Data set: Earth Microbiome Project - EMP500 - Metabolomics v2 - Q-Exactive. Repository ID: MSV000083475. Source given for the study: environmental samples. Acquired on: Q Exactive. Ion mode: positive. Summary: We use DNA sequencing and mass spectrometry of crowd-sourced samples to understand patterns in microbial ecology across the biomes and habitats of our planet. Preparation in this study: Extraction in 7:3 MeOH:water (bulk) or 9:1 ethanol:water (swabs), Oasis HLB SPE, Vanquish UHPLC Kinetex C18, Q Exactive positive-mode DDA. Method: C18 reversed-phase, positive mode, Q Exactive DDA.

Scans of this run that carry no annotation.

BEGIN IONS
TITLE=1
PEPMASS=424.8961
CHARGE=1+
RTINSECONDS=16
90.977 100
220.935 57
288.922 27
END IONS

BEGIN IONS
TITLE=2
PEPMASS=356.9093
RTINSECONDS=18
90.977 100
220.934 60
288.922 19
END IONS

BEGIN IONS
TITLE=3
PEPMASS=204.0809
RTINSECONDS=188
204.081 100
186.091 16
111.044 5
END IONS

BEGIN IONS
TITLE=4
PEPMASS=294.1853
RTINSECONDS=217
294.185 100
276.139 2
210.091 1
262.086 1
248.201 1
276.105 1
248.143 1
72.067 1
210.017 1
111.069 1
END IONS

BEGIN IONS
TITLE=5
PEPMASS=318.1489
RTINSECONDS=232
318.149 100
300.139 4
300.195 4
272.200 3
300.104 1
293.805 1
315.835 1
287.129 1
303.205 1
55.906 1
END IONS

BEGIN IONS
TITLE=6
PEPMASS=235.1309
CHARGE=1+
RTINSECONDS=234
235.131 100
217.122 2
218.076 1
217.159 1
161.133 1
119.086 1
194.140 1
157.946 1
END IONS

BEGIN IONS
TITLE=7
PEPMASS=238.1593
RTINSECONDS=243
238.159 100
220.113 2
178.086 2
223.136 2
220.075 1
178.040 1
124.918 1
146.876 1
END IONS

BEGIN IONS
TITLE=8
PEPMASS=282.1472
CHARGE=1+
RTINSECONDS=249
282.149 100
264.103 2
264.138 2
174.091 2
121.065 1
267.124 1
174.055 1
236.110 1
93.111 1
253.109 1
236.141 1
162.092 1
END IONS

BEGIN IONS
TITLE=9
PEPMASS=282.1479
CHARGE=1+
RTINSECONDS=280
282.149 100
162.091 4
121.065 3
264.139 3
108.053 2
107.049 2
264.110 2
188.107 2
236.110 2
240.139 2
160.076 2
136.076 2
202.799 1
166.091 1
236.142 1
224.825 1
122.060 1
END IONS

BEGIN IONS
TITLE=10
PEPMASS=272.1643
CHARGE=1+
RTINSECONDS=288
272.164 100
254.118 3
230.117 3
230.154 2
244.133 2
254.155 2
231.154 1
216.101 1
156.134 1
89.116 1
180.824 1
192.050 1
150.090 1
81.870 1
END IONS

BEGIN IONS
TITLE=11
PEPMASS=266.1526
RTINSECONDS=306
266.153 100
248.142 2
248.170 2
91.054 1
68.019 1
238.123 1
END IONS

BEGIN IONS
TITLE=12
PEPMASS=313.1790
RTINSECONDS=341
313.178 100
295.169 22
281.154 13
267.175 13
185.096 8
272.198 8
253.159 7
251.143 7
253.122 6
225.128 5
277.158 5
211.112 5
249.164 5
239.143 5
225.091 5
279.173 4
231.101 4
95.085 4
213.090 4
285.184 4
199.111 3
281.120 3
109.101 3
243.102 3
269.154 3
295.136 3
203.106 3
227.107 3
159.080 3
284.083 3
81.070 3
283.107 3
57.070 2
201.127 2
131.085 2
137.888 2
END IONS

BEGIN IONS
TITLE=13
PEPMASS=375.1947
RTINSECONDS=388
375.193 100
357.185 15
329.190 8
315.174 8
329.247 7
360.210 7
283.242 7
121.101 6
360.080 6
81.070 5
END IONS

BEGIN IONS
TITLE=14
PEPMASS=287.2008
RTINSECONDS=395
287.197 100
203.107 83
205.122 41
269.190 29
217.123 19
189.091 18
213.127 18
227.143 16
201.127 11
175.076 11
163.075 9
191.107 7
187.112 6
171.080 6
189.127 5
69.070 5
229.158 4
149.096 4
159.081 4
245.190 4
95.086 4
185.096 4
199.112 4
161.060 3
109.101 3
203.144 3
269.226 3
215.106 3
83.086 3
147.081 3
243.175 3
245.154 2
173.096 2
175.112 2
161.096 2
231.138 2
END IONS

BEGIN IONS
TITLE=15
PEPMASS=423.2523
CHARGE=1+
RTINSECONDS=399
423.248 100
145.102 20
405.242 20
109.101 11
81.070 11
311.127 9
377.250 8
155.171 7
200.846 7
111.028 6
END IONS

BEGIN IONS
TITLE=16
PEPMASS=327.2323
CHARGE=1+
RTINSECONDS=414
327.228 100
309.221 14
309.186 14
109.101 10
81.070 10
225.127 8
187.111 8
295.206 7
281.190 7
243.138 7
135.081 7
215.143 7
159.117 7
213.127 7
267.175 7
119.085 7
299.237 7
121.101 6
149.133 6
143.086 6
244.821 5
309.254 5
173.095 5
95.085 5
265.156 5
137.096 5
185.097 5
89.060 5
55.055 5
69.070 4
148.827 4
END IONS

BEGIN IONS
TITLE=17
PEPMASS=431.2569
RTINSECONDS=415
431.262 100
413.249 12
109.102 7
373.423 7
95.086 7
376.273 6
183.119 6
413.302 5
207.937 5
57.961 4
END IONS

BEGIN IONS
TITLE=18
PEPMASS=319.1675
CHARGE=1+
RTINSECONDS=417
319.169 100
163.111 15
95.086 13
301.160 11
109.101 11
147.081 9
149.096 9
301.218 8
212.121 7
135.117 7
57.070 7
81.071 7
277.122 6
55.055 6
189.162 6
100.101 6
118.028 5
END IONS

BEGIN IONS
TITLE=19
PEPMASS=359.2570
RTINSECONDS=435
359.257 100
341.249 16
135.117 11
313.251 9
95.086 8
281.230 8
280.850 7
312.039 7
316.683 7
333.906 6
287.175 6
END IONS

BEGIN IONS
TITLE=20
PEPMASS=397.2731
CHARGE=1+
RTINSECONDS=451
397.271 100
379.264 15
351.267 11
273.022 6
121.101 5
285.172 4
END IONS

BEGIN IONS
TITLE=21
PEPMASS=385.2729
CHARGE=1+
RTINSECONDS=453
385.271 100
273.029 10
339.268 9
367.263 9
52.028 4
109.101 4
98.046 4
END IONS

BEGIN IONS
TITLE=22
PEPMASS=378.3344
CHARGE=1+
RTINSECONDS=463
378.335 100
124.462 3
76.554 3
65.104 3
84.578 3
74.203 3
98.208 3
73.295 3
67.104 3
54.442 3
END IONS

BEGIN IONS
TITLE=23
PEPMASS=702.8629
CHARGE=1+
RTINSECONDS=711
226.952 100
158.964 54
90.977 49
362.927 14
294.939 5
430.914 3
615.587 2
END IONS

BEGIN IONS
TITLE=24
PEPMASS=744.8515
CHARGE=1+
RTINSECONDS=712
200.952 100
64.978 57
336.927 26
226.951 8
90.977 6
404.916 5
158.964 4
247.007 3
232.079 3
END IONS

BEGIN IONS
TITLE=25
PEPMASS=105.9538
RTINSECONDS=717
97.008 100
64.928 54
78.997 14
99.003 12
60.987 5
END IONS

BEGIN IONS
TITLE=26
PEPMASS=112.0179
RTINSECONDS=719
70.942 100
89.002 93
88.952 70
98.007 44
106.963 20
88.004 5
79.997 3
97.010 2
END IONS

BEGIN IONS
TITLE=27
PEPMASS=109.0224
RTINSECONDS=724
67.935 100
86.007 29
77.001 5
85.946 5
72.937 4
68.943 4
103.956 3
90.948 3
95.012 3
51.941 2
END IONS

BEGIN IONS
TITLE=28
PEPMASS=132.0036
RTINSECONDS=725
72.937 100
90.948 71
113.964 65
122.019 43
88.004 40
62.930 34
121.966 28
90.903 26
99.003 22
97.009 21
108.958 19
89.002 16
98.007 8
115.964 8
73.029 4
108.914 4
100.024 3
117.959 3
126.924 2
END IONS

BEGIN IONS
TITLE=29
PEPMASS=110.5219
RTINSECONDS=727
87.004 100
77.999 17
88.004 14
96.009 7
97.010 5
90.948 5
72.937 4
108.958 3
END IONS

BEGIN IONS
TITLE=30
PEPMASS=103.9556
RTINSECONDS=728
97.008 100
62.930 35
78.997 15
99.003 9
60.987 5
END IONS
